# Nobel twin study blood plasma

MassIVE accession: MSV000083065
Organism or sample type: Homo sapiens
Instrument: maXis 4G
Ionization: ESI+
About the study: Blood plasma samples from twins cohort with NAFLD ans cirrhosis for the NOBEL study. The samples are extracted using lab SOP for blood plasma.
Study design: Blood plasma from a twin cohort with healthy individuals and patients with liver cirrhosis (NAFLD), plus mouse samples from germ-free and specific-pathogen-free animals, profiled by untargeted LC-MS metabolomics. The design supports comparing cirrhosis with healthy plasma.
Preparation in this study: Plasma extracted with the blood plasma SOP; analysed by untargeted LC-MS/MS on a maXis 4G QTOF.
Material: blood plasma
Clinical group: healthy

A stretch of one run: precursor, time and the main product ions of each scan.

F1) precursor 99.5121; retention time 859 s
97.010:100; 88.005:50; 98.005:36; 88.997:13

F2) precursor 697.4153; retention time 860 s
184.073:100; 697.414:48; 124.999:12; 166.064:4; 86.094:3; 135.077:2

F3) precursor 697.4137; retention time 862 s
184.073:100; 697.412:34; 125.000:10; 86.096:3

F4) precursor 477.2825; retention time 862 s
477.283:100; 475.260:3; 132.992:3; 210.101:3; 436.953:3; 440.100:3; 144.037:3; 211.036:3; 475.299:3; 231.034:3; 275.268:3; 358.303:2; 454.924:2; 123.043:2; 177.091:2; 363.177:2; 95.087:2; 263.197:2; 373.308:2; 165.051:2; 214.121:2; 80.949:2; 349.229:2; 307.166:2; 474.484:2; 155.909:2; 328.182:2; 256.272:2

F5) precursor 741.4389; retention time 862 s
184.074:100; 741.440:67; 601.525:18; 185.075:9; 603.520:7; 124.997:6; 703.473:6; 599.515:5; 120.964:5; 623.517:4; 463.234:4; 502.314:4; 155.069:3; 279.269:3; 158.094:3; 183.118:3; 265.250:3; 695.438:3; 83.050:3; 738.501:3; 86.098:2; 123.118:2; 105.115:2; 97.090:2; 621.904:2; 688.297:2; 739.504:2; 181.087:2

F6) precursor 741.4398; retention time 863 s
184.073:100; 741.442:75; 601.520:15; 602.518:12; 124.999:6; 81.071:5; 279.269:4; 86.096:4; 185.075:4; 135.116:3; 163.015:3; 95.085:3; 575.505:3; 123.041:3; 605.477:3; 120.967:3; 214.080:3; 227.128:3; 361.273:2; 663.151:2; 696.428:2; 383.012:2; 738.699:2; 739.506:2; 164.007:2; 478.307:2

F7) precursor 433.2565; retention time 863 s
433.258:100; 431.358:14; 431.188:13; 184.071:11; 373.170:10; 329.198:8; 123.113:8; 312.212:8; 97.068:8; 155.003:7; 166.995:7; 179.114:7; 197.047:7; 277.208:7; 123.045:6; 146.044:6; 162.096:6; 220.824:6; 358.199:6; 157.861:6; 109.103:6; 137.098:6; 172.988:6; 219.007:6; 289.121:6; 80.947:6; 431.317:6; 149.133:5

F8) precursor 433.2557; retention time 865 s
433.257:100; 184.073:12; 140.984:9; 430.321:6; 263.266:6; 324.082:6; 143.007:6; 169.088:5; 80.948:5; 97.066:5; 357.128:5; 431.195:5; 181.051:5; 167.072:5; 341.079:5; 190.911:4; 330.199:4; 125.138:4; 144.093:4; 256.060:4; 273.048:4; 287.192:4; 146.011:4; 324.288:4; 101.076:4; 165.096:4; 415.254:4; 355.168:4

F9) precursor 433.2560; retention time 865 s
433.262:100; 184.177:14; 223.038:13; 83.082:12; 86.100:12; 144.873:12; 283.116:12; 206.130:12; 207.145:12; 262.154:11; 119.082:10; 145.019:10; 252.143:10; 369.352:10; 431.181:9; 123.087:9; 99.043:9; 101.070:8; 182.931:8; 431.316:8; 179.069:8; 284.043:8; 135.008:8; 179.102:8; 431.363:8; 124.998:7; 199.030:7; 263.062:7

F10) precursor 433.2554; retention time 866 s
433.255:100; 149.099:10; 184.076:10; 431.382:8; 90.053:8; 168.041:8; 287.019:8; 345.154:7; 118.086:7; 251.095:7; 270.041:7; 361.174:7; 420.256:7; 125.092:6; 195.103:6; 230.050:6; 287.126:6; 144.995:6; 163.070:6; 209.074:6; 229.100:6; 431.126:6; 220.175:6; 223.025:6; 233.048:6; 385.766:6; 80.024:6; 80.949:6

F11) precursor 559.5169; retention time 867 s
559.516:100; 97.062:8; 137.056:7; 557.332:6; 144.077:5; 211.137:5; 216.058:5; 298.057:5; 175.008:5; 97.925:5; 218.009:5; 445.192:5; 403.231:4; 223.089:4; 163.047:4; 355.129:4; 480.173:4; 184.072:4; 386.133:4; 557.280:4; 510.819:4; 184.043:4; 390.206:4; 235.132:4; 545.492:4; 198.078:3; 274.958:3; 497.158:3

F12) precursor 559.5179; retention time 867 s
559.518:100; 367.211:5; 557.260:5; 517.031:4; 123.042:4; 140.040:4; 314.791:4; 198.122:3; 511.257:3; 321.794:3; 418.963:3; 505.249:3; 388.054:3; 556.315:3; 135.123:3; 350.207:3; 90.064:3; 557.494:3; 346.224:2; 373.996:2; 428.794:2; 471.340:2; 124.045:2; 184.077:2; 362.218:2; 475.300:2; 285.073:2; 170.058:2

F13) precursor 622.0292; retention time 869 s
622.029:100; 540.005:30; 619.407:22; 478.002:19; 619.485:12; 248.990:11; 269.930:11; 437.210:10; 317.131:9; 620.408:9; 267.937:8; 188.994:8; 254.925:8; 171.956:8; 122.977:7; 264.268:7; 395.965:7; 111.082:7; 443.183:7; 113.061:7; 203.995:7; 349.971:7; 319.125:7; 292.306:7; 286.102:6; 309.132:6; 420.145:6; 537.992:6

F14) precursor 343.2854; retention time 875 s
184.073:100; 264.269:61; 236.236:11; 256.265:10; 265.266:10; 183.061:9; 86.097:8; 99.118:6; 91.053:6; 185.045:6; 315.262:6; 341.152:5; 147.997:5; 279.910:5; 341.258:5; 184.891:5; 96.090:4; 322.765:4; 125.000:4; 209.081:4; 174.990:4; 195.099:4; 248.861:4; 139.147:4; 216.930:4; 218.882:3; 314.357:3; 144.096:3

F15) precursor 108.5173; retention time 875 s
88.008:100; 97.008:85; 98.002:60; 106.011:26

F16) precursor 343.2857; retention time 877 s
184.072:100; 264.268:29; 236.239:12; 124.999:11; 265.269:11; 86.097:7; 98.985:6; 109.105:6; 123.092:5; 273.282:5; 266.284:5; 85.100:5; 137.058:5; 166.167:5; 341.154:5; 158.023:5; 95.087:5; 109.075:5; 219.209:5; 267.162:5; 210.082:4; 213.046:4; 269.144:4; 295.901:4; 80.946:4; 256.248:4; 149.960:4; 178.081:4

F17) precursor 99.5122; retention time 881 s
97.009:100; 88.004:71; 98.006:24; 78.998:11; 89.001:10; 79.996:7; 83.996:3

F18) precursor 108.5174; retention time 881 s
88.004:100; 97.009:97; 106.014:62; 98.012:43; 100.017:13; 107.002:12; 78.999:10; 98.924:10; 89.001:10; 87.004:9; 96.012:8; 98.951:7

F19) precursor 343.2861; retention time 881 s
184.072:100; 264.268:37; 127.976:11; 297.895:9; 145.965:8; 125.002:8; 238.868:8; 208.216:8; 236.236:8; 82.067:7; 265.270:7; 208.861:7; 197.012:7; 83.086:7; 275.131:6; 276.870:6; 230.072:6; 114.958:6; 178.980:6; 250.087:6; 86.097:5; 226.864:5; 279.866:5; 298.985:5; 200.879:5; 278.855:5; 194.874:5; 320.842:5

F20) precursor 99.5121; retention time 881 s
97.009:100; 88.004:65; 98.007:22; 78.999:14; 89.002:12; 79.997:4; 83.997:3; 93.002:2

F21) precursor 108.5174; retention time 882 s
97.009:100; 88.004:96; 106.015:67; 98.007:24; 83.997:17; 79.000:11; 84.996:8; 100.018:8; 89.009:8; 94.013:7; 107.011:7; 83.000:6; 96.012:6; 87.006:6; 78.000:6; 105.993:6; 78.940:6; 98.951:5; 97.947:5; 105.060:3

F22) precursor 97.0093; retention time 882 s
97.010:100; 88.003:74; 87.091:6

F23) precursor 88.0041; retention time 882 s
88.004:100; 78.999:16; 83.997:13; 77.999:5; 76.931:3

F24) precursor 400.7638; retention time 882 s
184.073:100; 389.257:64; 380.252:34; 390.256:27; 389.757:24; 371.246:22; 380.753:18; 381.251:15; 294.159:15; 371.747:15; 390.759:12; 86.096:11; 372.245:9; 293.152:8; 295.155:7; 302.158:6; 300.158:6; 372.746:5; 391.250:4; 125.000:4; 378.752:4; 381.751:4; 387.758:4; 258.002:4; 185.075:4; 280.144:4; 301.164:4; 391.756:3

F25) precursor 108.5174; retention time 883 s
97.009:100; 88.005:66; 106.015:29; 98.014:27; 87.003:25; 89.006:18; 96.010:15; 78.002:14; 79.000:12; 86.005:7; 94.010:6; 93.001:5; 100.009:5; 83.999:5; 105.014:5; 97.944:4; 89.908:3

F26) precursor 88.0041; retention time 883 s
88.004:100; 83.999:21; 82.938:6; 78.999:5; 84.947:4; 83.980:3; 76.932:2

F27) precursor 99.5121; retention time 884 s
97.009:100; 88.004:64; 98.006:23; 78.999:16; 89.002:14; 83.997:4; 79.996:4; 93.002:2

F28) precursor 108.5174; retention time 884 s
98.013:100; 96.009:71; 97.010:64; 106.014:60; 87.003:55; 78.998:40; 105.012:31; 88.003:30; 77.999:18; 101.012:9; 101.138:9; 87.107:9; 89.010:8; 79.997:7; 93.960:6

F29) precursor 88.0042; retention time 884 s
78.999:100; 88.003:91; 86.024:36; 74.997:29; 79.018:29; 85.009:25; 75.925:24; 83.999:17

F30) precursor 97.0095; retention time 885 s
87.005:100; 77.998:57; 97.011:29; 88.004:21; 86.005:11; 82.997:10; 87.074:9; 85.007:8; 89.004:8; 94.011:7

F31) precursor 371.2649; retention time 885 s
371.263:100; 162.945:18; 238.919:13; 198.974:11; 222.013:11; 93.070:11; 264.264:10; 131.929:10; 362.264:10; 184.076:9; 289.168:9; 266.841:8; 305.854:8; 198.075:8; 314.877:8; 180.957:8; 216.032:7; 291.155:7; 243.127:7; 356.265:7; 222.218:7; 265.166:7; 322.797:7; 137.964:6; 359.255:6; 79.052:6; 240.027:6; 348.127:6

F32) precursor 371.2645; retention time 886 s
371.265:100; 86.097:15; 180.953:12; 162.945:12; 362.266:12; 184.076:10; 93.069:8; 198.971:8; 118.919:7; 314.873:7; 248.189:7; 145.049:6; 286.845:6; 124.086:6; 362.763:6; 216.981:6; 240.030:6; 327.837:6; 202.899:5; 266.825:5; 264.271:5; 239.145:5; 294.912:5; 139.885:5; 280.897:5; 276.869:5; 248.863:5; 302.892:5

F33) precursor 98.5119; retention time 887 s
87.004:100; 96.009:60; 97.010:36; 88.004:18; 77.998:12; 82.996:10; 88.024:4; 90.946:4; 76.020:3; 86.006:3; 83.998:2

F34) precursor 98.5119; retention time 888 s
87.004:100; 96.009:80; 97.009:17; 77.999:16; 88.005:9; 82.996:6; 95.011:4; 88.024:3; 78.998:2; 90.947:2

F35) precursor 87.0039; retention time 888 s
87.002:100; 77.000:50; 77.999:39; 84.961:27

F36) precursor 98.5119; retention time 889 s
87.004:100; 96.009:83; 77.999:22; 97.009:10; 82.997:7; 88.004:3; 78.999:3; 86.005:2; 95.011:2

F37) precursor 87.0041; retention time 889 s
87.003:100; 77.003:82; 82.998:44; 80.937:33; 85.023:30; 78.988:12

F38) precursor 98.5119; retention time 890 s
87.004:100; 96.009:70; 77.998:15; 97.010:6; 88.004:4; 82.996:4; 86.007:3

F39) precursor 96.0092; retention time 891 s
87.004:100; 86.007:52; 90.005:40; 93.020:40; 77.999:38

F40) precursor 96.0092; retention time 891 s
86.006:100; 96.010:42; 87.002:32; 81.998:13; 77.000:12; 88.953:9; 93.112:3

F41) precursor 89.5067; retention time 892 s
87.004:100; 77.998:17; 86.006:3; 82.996:3

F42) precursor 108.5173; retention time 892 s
87.004:100; 96.009:60; 77.999:19; 105.015:8; 86.006:7; 82.996:3; 99.013:3; 95.010:3

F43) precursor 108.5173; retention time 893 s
87.004:100; 96.010:62; 77.999:18; 86.006:7; 105.014:6; 82.997:5; 95.012:4

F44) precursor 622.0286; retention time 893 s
622.030:100; 540.013:12; 477.987:7; 245.936:7; 393.963:6; 455.985:5; 558.018:5; 521.835:4; 309.953:4; 373.972:4; 475.993:3; 269.939:3; 520.009:3; 318.794:3; 331.947:3; 479.743:3; 149.990:3; 292.918:3; 227.925:3; 386.091:3; 532.722:3; 382.823:3; 494.234:2; 575.847:2; 144.994:2; 219.872:2; 274.930:2; 514.629:2

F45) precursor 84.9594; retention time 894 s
84.960:100; 77.945:4

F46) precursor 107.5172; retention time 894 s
86.007:100; 87.004:39; 95.012:25; 96.009:19; 88.931:17; 77.999:13; 77.002:9; 98.014:8; 97.969:6; 104.018:5; 104.037:4; 83.997:4; 82.995:4; 89.933:4; 99.002:3; 90.904:3; 86.074:3; 100.013:3; 98.115:2; 101.020:2

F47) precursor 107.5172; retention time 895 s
86.006:100; 95.010:82; 96.009:56; 77.001:52; 87.005:44; 93.020:18; 88.936:16; 97.950:15; 88.949:14; 96.871:13; 99.014:10; 101.025:10; 89.966:9; 82.997:9; 88.002:8; 106.014:8; 97.992:7; 90.905:6; 98.007:6; 99.948:6; 105.013:6; 87.071:5; 88.981:5; 90.947:5

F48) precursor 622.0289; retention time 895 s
622.029:100; 540.011:13; 558.014:4; 413.971:3; 289.949:3; 245.939:3; 246.919:3; 309.947:3; 415.978:3; 206.966:3; 446.287:3; 273.873:3; 287.950:3; 455.980:3; 202.896:2; 227.924:2; 285.954:2; 352.946:2; 212.916:2; 254.927:2; 329.966:2; 393.967:2; 414.971:2; 274.824:2; 250.910:2; 269.940:2; 508.801:2; 125.986:2

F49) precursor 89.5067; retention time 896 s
87.004:100; 77.998:17; 86.006:5; 82.996:5

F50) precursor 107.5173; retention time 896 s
86.006:100; 87.004:82; 96.010:28; 95.009:25; 77.001:20; 88.933:15; 82.997:10; 96.034:10; 77.997:10; 99.014:9; 89.938:7; 75.009:7; 105.012:7; 99.946:6; 98.010:6; 98.947:6; 85.008:5; 90.947:5; 95.934:5; 81.995:5; 88.025:5; 105.933:5; 96.994:4; 84.015:3

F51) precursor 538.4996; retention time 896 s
507.498:100; 507.993:72; 498.496:50; 336.803:44; 335.165:39; 499.003:38; 248.901:34; 480.757:34; 439.383:28; 320.832:26; 386.360:25; 475.096:25; 282.880:24; 379.799:24; 475.315:24; 409.805:23; 536.626:23; 411.081:22; 338.274:22; 417.244:22; 462.949:21; 434.246:21; 188.962:20; 266.902:20; 358.836:20; 392.291:20; 410.819:20; 453.909:20

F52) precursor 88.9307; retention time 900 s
87.004:100; 77.999:32; 81.939:8; 82.997:7; 79.018:4

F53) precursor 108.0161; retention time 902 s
87.004:100; 96.009:32; 77.998:22; 86.006:13; 99.947:10; 81.937:10; 90.948:7; 82.996:7; 95.012:6; 88.933:4; 105.011:3; 82.937:2

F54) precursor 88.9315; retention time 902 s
87.004:100; 81.937:37; 77.999:30; 82.997:10
